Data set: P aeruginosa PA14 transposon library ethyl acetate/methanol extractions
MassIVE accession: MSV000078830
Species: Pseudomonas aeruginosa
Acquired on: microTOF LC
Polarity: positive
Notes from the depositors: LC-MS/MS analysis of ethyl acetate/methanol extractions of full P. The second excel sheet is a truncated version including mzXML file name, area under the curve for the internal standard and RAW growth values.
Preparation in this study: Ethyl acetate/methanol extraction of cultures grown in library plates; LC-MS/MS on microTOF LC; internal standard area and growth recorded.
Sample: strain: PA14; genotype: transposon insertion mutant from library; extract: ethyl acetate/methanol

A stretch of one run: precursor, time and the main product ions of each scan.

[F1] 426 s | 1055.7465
149.0230 41
391.2808 99
392.2774 35
393.3002 809
394.3026 181
527.6198 35
537.3921 437
538.4003 151
539.3975 105
540.1975 31
685.4394 999
686.4465 263
687.4419 120
713.5577 31

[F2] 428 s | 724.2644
359.0532 12
495.2626 12
496.2681 12
627.1787 10
683.2319 122
684.2402 26
685.2369 38
685.4380 999
686.4393 356
687.4395 23

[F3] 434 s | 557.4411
554.4083 999

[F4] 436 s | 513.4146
143.0143 69
173.1247 92
430.3572 50
442.3000 71
513.4091 999

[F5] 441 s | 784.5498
120.0718 24
122.0983 999
123.0990 178
124.0884 119
125.0890 41
157.1007 50
254.0509 25
439.1946 23
495.2786 74
551.2890 18
552.3503 33
608.3661 20
663.4401 31
780.5391 28

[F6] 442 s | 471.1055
102.0910 84
116.0507 204
172.1143 999
173.1144 167
183.0664 96
214.9247 87
311.2967 365
328.3166 80
329.3106 105
368.3469 430
369.3495 390
412.3719 99
454.3763 84
469.3185 121

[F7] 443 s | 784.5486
122.0980 999
123.0951 138
124.0853 183
126.0741 90
176.0629 64
231.1911 87
239.0489 87
325.2975 85
495.2710 93
496.2502 61
497.3157 95
551.3148 95
607.3829 64
669.2091 64

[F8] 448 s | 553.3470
224.1633 60
270.2852 55
296.3385 69
298.3438 86
299.3416 81
375.1927 55
441.2261 301
482.2419 55
497.2829 999
498.2849 342
499.2905 123
550.6335 506
551.4678 132
551.6409 446

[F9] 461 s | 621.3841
82.0714 71
94.0750 49
263.1827 62
263.2676 45
286.1971 39
313.1784 999
314.1849 135
315.1828 105
515.3585 45
553.4002 200
554.3901 369
555.3768 54
617.9282 41
619.3705 148

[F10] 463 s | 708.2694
299.0274 64
317.0372 45
333.0532 78
415.1104 50
433.1179 81
651.2028 155
652.2060 51
653.2003 68
667.2382 999
667.7361 65
668.2404 426
669.2326 470
670.2296 135
685.2343 58

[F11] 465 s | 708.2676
299.0254 90
315.0619 72
317.0392 157
383.0879 119
385.0814 64
415.1119 85
433.1163 89
651.2051 226
653.2059 69
667.2391 999
668.2438 483
669.2338 566
670.2391 213
685.2518 69

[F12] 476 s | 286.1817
146.0608 179
174.0533 81
175.0579 999
176.0664 109
186.0560 333
187.0513 102
188.0678 350
189.0832 91
198.0930 95
200.0790 119
202.0780 77
214.1781 102

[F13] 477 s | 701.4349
122.0919 42
177.0719 42
199.1269 47
225.1462 40
226.9457 186
362.9094 52
498.2716 38
538.3004 43
563.2050 56
626.3900 36
686.2212 36
699.4417 34
701.4319 999

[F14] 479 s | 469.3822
102.0900 204
104.9694 102
116.0495 160
159.9654 116
172.1132 636
189.0307 95
268.0208 160
287.1721 428
311.2911 503
328.3215 129
368.3517 999
369.3575 112
370.3669 180
469.3843 221

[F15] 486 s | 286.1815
146.0697 112
159.0730 137
175.0632 599
176.0646 100
185.0744 96
186.0572 691
187.0644 142
188.0677 133
196.0811 117
198.0909 112
201.0751 133
203.0957 112
284.3211 100
286.1857 999

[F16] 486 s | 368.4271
100.1169 50
284.2835 46
368.4242 999

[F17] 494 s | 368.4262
148.9638 31
324.3102 41
368.4234 999
